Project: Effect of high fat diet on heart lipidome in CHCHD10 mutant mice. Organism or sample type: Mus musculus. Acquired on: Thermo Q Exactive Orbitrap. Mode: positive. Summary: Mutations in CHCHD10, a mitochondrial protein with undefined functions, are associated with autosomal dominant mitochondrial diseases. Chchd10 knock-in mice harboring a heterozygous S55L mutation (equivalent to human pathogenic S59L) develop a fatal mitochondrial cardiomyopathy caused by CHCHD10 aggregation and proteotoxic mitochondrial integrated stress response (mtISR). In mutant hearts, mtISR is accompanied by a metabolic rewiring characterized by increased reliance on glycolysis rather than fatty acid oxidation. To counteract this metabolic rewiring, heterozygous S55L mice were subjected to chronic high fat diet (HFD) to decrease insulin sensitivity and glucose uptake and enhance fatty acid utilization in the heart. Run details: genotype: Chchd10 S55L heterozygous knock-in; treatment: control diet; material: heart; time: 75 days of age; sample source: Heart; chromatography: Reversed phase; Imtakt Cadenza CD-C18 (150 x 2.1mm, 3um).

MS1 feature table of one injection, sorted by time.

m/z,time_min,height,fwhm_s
799.6769,23.88,1.1e6,11
864.7994,23.88,8.4e5,11
841.6653,23.88,6.3e5,11
961.8037,23.88,3.3e5,7
522.4594,23.88,3.1e5,11
526.2920,23.88,3.1e5,6
839.7882,23.88,3.1e5,14
550.6281,23.88,2.9e5,61
1013.8695,23.88,2.7e5,8
910.8576,23.88,2.7e5,12
851.7083,23.90,3.5e6,11
904.8294,23.90,1.9e6,12
890.8155,23.90,1.6e6,10
549.4873,23.90,1.3e6,8
889.8050,23.90,1.1e6,8
878.8145,23.90,1.1e6,16
858.8254,23.90,7.6e5,12
877.8011,23.90,6.0e5,13
832.8111,23.90,5.3e5,10
521.4558,23.90,4.9e5,8
1038.8808,23.90,4.5e5,14
495.4405,23.90,3.9e5,8
1050.8451,23.90,3.4e5,6
885.8441,23.90,3.0e5,11
962.7004,23.90,2.7e5,12
930.8459,23.92,2.6e6,12
916.8313,23.92,2.0e6,11
867.6816,23.92,1.1e6,10
573.4872,23.92,7.9e5,11
547.4711,23.92,7.8e5,10
389.3451,23.92,2.6e5,18
956.8615,23.94,3.6e6,11
919.7144,23.94,2.1e6,8
928.8305,23.94,1.3e6,10
881.7582,23.94,1.1e6,8
955.8497,23.94,1.0e6,10
893.5823,23.94,8.8e5,10
576.5063,23.94,7.8e5,12
866.7364,23.94,7.1e5,7
1068.8412,23.94,4.5e5,10
856.7475,23.94,3.7e5,8
980.7726,23.94,3.6e5,16
988.7161,23.94,3.0e5,16
982.8778,23.96,4.3e6,11
968.8631,23.96,3.1e6,11
942.8460,23.96,2.5e6,12
940.8327,23.96,2.4e6,11
902.7958,23.96,1.9e6,7
914.8169,23.96,1.9e6,13
893.6986,23.96,1.4e6,10
852.7981,23.96,6.5e5,21
884.8417,23.96,4.7e5,8
578.6225,23.98,1.0e6,8
1019.8809,23.98,4.7e5,11
852.7446,23.98,4.6e5,12
927.7395,24.00,3.2e6,10
953.7542,24.00,2.0e6,14
1006.8778,24.00,1.3e6,22
1032.8924,24.00,1.1e6,12
910.7827,24.00,1.0e6,24
943.7151,24.00,1.0e6,8
898.8582,24.00,6.6e5,7
855.7416,24.00,5.6e5,10
1036.8633,24.00,5.6e5,10
969.7286,24.00,4.9e5,19
991.8481,24.00,3.9e5,11
1042.8257,24.00,3.9e5,11
695.0100,24.00,3.2e5,31
1011.8520,24.00,3.1e5,11
964.8298,24.02,9.4e5,11
979.7705,24.02,6.5e5,16
970.7340,24.02,4.8e5,10
835.6032,24.02,3.1e5,6
992.8626,24.04,1.6e6,11
980.8625,24.04,1.4e6,11
815.7813,24.04,1.2e6,7
1018.8778,24.04,6.2e5,12
739.0560,24.04,3.2e5,4
537.4876,24.04,2.8e5,10
290.2685,24.04,2.4e5,25
1034.9076,24.06,1.0e6,11
409.3823,24.06,7.2e5,10
867.8190,24.06,3.3e5,22
794.5671,24.06,2.4e5,54
886.7848,24.08,4.8e6,11
1026.8443,24.08,1.1e6,16
971.7427,24.08,5.1e5,8
813.6919,24.08,3.8e5,13
529.4393,24.08,3.4e5,5
1062.8788,24.08,2.5e5,11
955.7690,24.10,2.2e6,12
1008.8922,24.10,2.2e6,13
966.8473,24.10,1.5e6,12
994.8767,24.10,1.4e6,12
962.8151,24.10,7.3e5,10
1021.8960,24.10,6.7e5,8
1020.8927,24.10,6.4e5,25
907.7783,24.10,3.7e5,5
1121.9950,24.10,3.3e5,10
1093.8974,24.10,2.3e5,6
929.7537,24.12,4.8e6,12
912.7996,24.12,2.3e6,19
945.7290,24.12,1.2e6,12
936.7997,24.12,1.1e6,17
956.8107,24.12,6.5e5,10
981.7843,24.12,5.5e5,7
878.7595,24.12,4.5e5,5
1060.9228,24.12,2.5e5,6
1005.8600,24.12,2.5e5,8
904.7747,24.14,1.6e6,6
931.7939,24.14,1.5e6,7
930.7917,24.14,1.3e6,5
880.8302,24.14,4.5e5,6
769.5555,24.14,3.9e5,8
801.6918,24.14,3.8e5,6
738.0577,24.14,3.7e5,60
709.6684,24.14,3.4e5,6
885.8593,24.18,3.6e6,10
850.7297,24.18,2.3e6,11
938.8143,24.18,1.5e6,19
855.8114,24.18,1.3e6,7
860.8391,24.18,9.6e5,8
870.8262,24.18,9.0e5,8
523.4715,24.20,4.3e6,8
871.8456,24.20,3.9e6,11
603.5340,24.20,3.6e6,13
856.8085,24.20,3.1e6,10
932.8055,24.20,3.0e6,19
857.8257,24.20,2.3e6,10
578.5217,24.20,1.5e6,11
569.5405,24.20,1.5e6,6
880.7756,24.20,1.2e6,10
957.8112,24.20,7.9e5,10
853.7241,24.22,4.9e6,14
918.8462,24.22,4.0e6,11
575.5026,24.22,3.9e6,12
549.4871,24.22,2.5e6,11
957.8642,24.22,1.9e6,8
892.8299,24.22,1.6e6,12
827.7851,24.22,1.1e6,7
912.8786,24.22,1.0e6,10
833.7448,24.22,7.9e5,10
942.8479,24.24,2.9e6,16
906.8462,24.24,2.4e6,12
895.7142,24.24,2.2e6,11
883.7742,24.24,1.7e6,10
827.7079,24.24,1.6e6,14
551.5030,24.24,1.4e6,12
891.8178,24.24,1.3e6,19
866.8153,24.24,8.4e5,7
708.6639,24.24,7.2e5,20
1012.8644,24.24,3.7e5,11
921.7287,24.26,3.2e6,12
857.7585,24.26,1.4e6,10
939.8171,24.26,1.1e6,19
854.7594,24.26,1.0e6,11
881.7800,24.26,1.0e6,10
933.8086,24.28,2.1e6,17
1034.9100,24.28,7.1e5,11
799.7481,24.28,6.6e5,12
882.7465,24.28,6.0e5,6
916.8291,24.30,2.8e6,18
1028.8605,24.30,1.3e6,14
869.6986,24.30,8.6e5,17
880.8307,24.30,8.4e5,12
1038.8787,24.30,6.4e5,6
990.7319,24.30,3.7e5,8
1003.8490,24.32,2.8e6,20
1010.9088,24.32,2.0e6,16
865.7994,24.32,6.3e5,18
801.6903,24.32,3.9e5,10
409.3817,24.32,3.9e5,5
606.6538,24.34,1.8e6,8
468.5133,24.34,7.7e5,5
948.7482,24.34,5.7e5,13
984.8390,24.34,5.5e5,11
981.7864,24.34,4.7e5,10
1021.8974,24.34,4.2e5,8
1070.8569,24.34,3.6e5,5
769.7090,24.34,2.9e5,10
815.7085,24.36,5.6e5,8
537.4869,24.36,4.5e5,8
964.7180,24.36,3.7e5,7
812.6134,24.36,3.5e5,8
415.2110,24.36,3.4e5,11
835.6023,24.36,2.6e5,7
628.5370,24.36,2.5e5,5
972.7479,24.36,2.5e5,7
383.3302,24.36,2.4e5,7
739.0563,24.36,2.3e5,5
931.7704,24.38,4.6e6,13
957.7851,24.38,3.0e6,10
958.8245,24.38,1.2e6,16
856.7740,24.38,1.2e6,10
1029.8642,24.38,8.5e5,12
1022.9083,24.38,7.9e5,8
973.7589,24.38,6.5e5,10
841.7250,24.38,6.2e5,7
867.7407,24.38,6.1e5,8
965.8340,24.38,6.1e5,14
995.8807,24.38,5.5e5,7
660.9515,24.38,5.0e5,12
796.6316,24.38,3.7e5,8
625.5187,24.38,3.3e5,19
831.7645,24.38,2.6e5,5
863.6911,24.38,2.5e5,10
996.8935,24.40,1.2e6,16
1036.9247,24.40,1.2e6,10
983.8010,24.40,7.4e5,8
969.8651,24.40,7.2e5,14
893.7548,24.40,6.1e5,8
911.7457,24.40,5.8e5,6
919.7692,24.40,4.2e5,6
946.7853,24.40,4.0e5,6
515.4244,24.40,3.4e5,6
482.4053,24.40,3.0e5,187
992.8597,24.40,2.9e5,6
526.4311,24.40,2.8e5,13
529.4391,24.40,2.6e5,8
780.7067,24.40,2.4e5,5
438.3787,24.40,2.4e5,10
940.8300,24.42,1.4e6,19
947.7448,24.42,8.7e5,13
1062.9403,24.42,3.9e5,6
454.4976,24.42,3.1e5,6
634.5390,24.42,2.8e5,7
738.0575,24.42,2.8e5,16
501.4083,24.42,2.6e5,5
570.4568,24.42,2.3e5,16
880.7751,24.44,1.6e6,8
837.7325,24.44,4.8e5,8
807.7612,24.44,3.3e5,6
649.5180,24.44,3.2e5,11
793.5560,24.44,2.9e5,14
688.6020,24.46,1.2e6,8
992.7505,24.46,6.5e5,7
1072.8717,24.46,5.3e5,17
536.1653,24.46,3.1e5,8
888.8721,24.48,8.0e5,10
561.5236,24.48,4.3e5,7
939.7751,24.50,6.5e5,13
967.8479,24.50,6.4e5,18
1004.8603,24.52,3.6e6,17
923.7452,24.52,2.6e6,16
998.9063,24.52,1.4e6,16
949.7591,24.52,6.7e5,14
629.5489,24.52,5.8e5,11
920.8613,24.54,4.5e6,10
897.7294,24.54,2.7e6,13
932.8621,24.54,2.6e6,13
1012.9236,24.54,1.7e6,14
391.2841,24.54,1.2e6,179
806.7581,24.54,6.8e5,23
914.7650,24.54,6.6e5,17
551.5027,24.56,3.7e6,10
918.8444,24.56,3.2e6,18
894.8445,24.56,1.2e6,12
966.8448,24.56,1.2e6,13
907.8453,24.56,1.1e6,10
1030.8758,24.56,9.2e5,18
1040.8955,24.56,7.5e5,11
993.7505,24.56,7.2e5,10
909.8630,24.56,6.7e5,11
987.8575,24.56,5.1e5,23
750.5572,24.58,5.0e5,30
1046.8557,24.58,4.7e5,10
1014.8791,24.58,4.3e5,17
933.7854,24.60,2.7e6,17
913.7606,24.60,1.2e6,12
871.7146,24.60,1.1e6,12
388.3420,24.60,7.1e5,195
695.0106,24.60,4.2e5,169
940.7820,24.60,4.1e5,8
698.5945,24.60,4.1e5,4
892.8272,24.62,2.4e6,17
829.7273,24.62,1.7e6,11
908.8607,24.62,1.3e6,11
966.7330,24.62,6.9e5,16
627.5342,24.62,3.7e5,6
1121.9970,24.62,3.4e5,90
960.8358,24.64,1.4e6,20
697.5903,24.64,3.7e5,8
958.7879,24.64,3.6e5,7
438.3782,24.64,2.8e5,19
959.8019,24.66,1.5e6,12
719.5721,24.66,6.7e5,7
1038.9390,24.66,5.8e5,16
815.6722,24.66,3.5e5,12
940.7172,24.66,2.6e5,5
809.7418,24.66,2.6e5,18
473.3985,24.66,2.5e5,7
915.7749,24.68,1.0e6,24
986.8535,24.68,5.9e5,24
894.7980,24.68,5.8e5,7
921.7855,24.68,5.3e5,11
893.7914,24.68,5.2e5,12
1024.9251,24.68,4.8e5,11
994.9173,24.68,4.2e5,8
863.7446,24.68,3.4e5,10
977.8328,24.68,3.0e5,8
1036.9258,24.68,2.7e5,7
993.8644,24.68,2.7e5,11
831.7310,24.68,2.6e5,8
651.5335,24.68,2.5e5,12
858.7896,24.70,3.4e6,11
942.8455,24.70,2.2e6,14
996.8873,24.70,3.9e5,10
975.7765,24.70,3.0e5,10
889.7618,24.72,6.2e5,11
960.8024,24.72,6.1e5,12
895.7694,24.72,5.6e5,10
515.4240,24.72,3.8e5,16
728.6333,24.72,3.0e5,11
922.8235,24.72,2.9e5,16
807.7608,24.72,2.7e5,8
501.4079,24.72,2.7e5,14
634.6854,24.72,2.7e5,7
838.7843,24.74,4.7e6,16
1006.8766,24.74,1.9e6,22
832.7741,24.74,1.3e6,12
985.8183,24.74,4.1e5,16
869.7551,24.74,3.9e5,8
843.7395,24.74,3.4e5,10
1012.8682,24.74,2.9e5,8
992.8579,24.74,2.8e5,8
633.5309,24.74,2.8e5,8
906.7590,24.74,2.6e5,8
782.7221,24.76,2.6e5,37
589.5552,24.78,9.2e5,12
338.3413,24.78,6.3e5,76
916.9026,24.78,3.1e5,5
843.7780,24.80,6.1e5,10
509.4922,24.80,3.8e5,10
970.9151,24.80,2.8e5,13
898.8208,24.80,2.7e5,12
808.7736,24.82,2.2e6,10
563.5391,24.82,1.7e6,12
673.5907,24.82,1.6e6,10
865.7604,24.82,1.5e6,8
587.5393,24.82,9.9e5,10
891.7765,24.82,8.4e5,23
711.5456,24.82,8.1e5,10
839.7451,24.82,7.5e5,11
944.8999,24.82,6.4e5,7
535.5079,24.82,4.8e5,11
869.7939,24.82,3.7e5,17
782.7580,24.82,3.6e5,10
813.7295,24.82,3.4e5,10
718.6487,24.82,3.4e5,8
386.3774,24.82,2.6e5,11
698.2535,24.82,2.4e5,13
918.8822,24.82,2.4e5,8
684.2033,24.82,2.3e5,165
935.8002,24.84,4.7e6,11
695.5727,24.84,3.6e6,8
1014.9395,24.84,2.5e6,11
962.8517,24.84,1.9e6,21
1000.9250,24.84,1.7e6,11
951.7758,24.84,1.1e6,8
561.5234,24.84,9.9e5,11
988.8672,24.84,8.8e5,16
961.8182,24.84,8.3e5,18
1032.8916,24.84,7.3e5,18
1040.9561,24.84,5.6e5,7
1026.9385,24.84,3.7e5,10
732.6644,24.84,3.5e5,8
769.5563,24.84,3.1e5,45
994.8755,24.84,2.7e5,19
570.4576,24.84,2.7e5,164
392.2876,24.84,2.6e5,175
761.5879,24.84,2.6e5,18
772.2721,24.84,2.6e5,21
988.9247,24.86,4.3e6,10
974.9095,24.86,3.0e6,11
631.5649,24.86,6.5e5,10
537.5226,24.86,5.9e5,12
969.8632,24.86,4.9e5,21
676.9994,24.86,4.2e5,154
550.6288,24.86,3.5e5,168
879.7452,24.86,3.4e5,16
870.7974,24.86,3.4e5,11
793.5569,24.86,3.3e5,42
817.7623,24.86,3.1e5,10
1020.7805,24.86,2.7e5,8
890.8506,24.86,2.6e5,7
946.8761,24.88,2.2e6,14
948.8920,24.88,1.9e6,11
605.5498,24.88,1.9e6,11
925.7602,24.88,1.8e6,11
758.5694,24.88,1.3e6,5
941.7928,24.88,9.1e5,14
834.6010,24.88,9.1e5,5
899.7444,24.88,8.6e5,11
784.5843,24.88,7.5e5,6
811.6037,24.88,7.3e5,6
905.9280,24.88,6.8e5,8
782.5679,24.88,6.5e5,6
995.7666,24.88,5.1e5,10
789.6184,24.88,4.0e5,60
734.5686,24.88,3.0e5,8
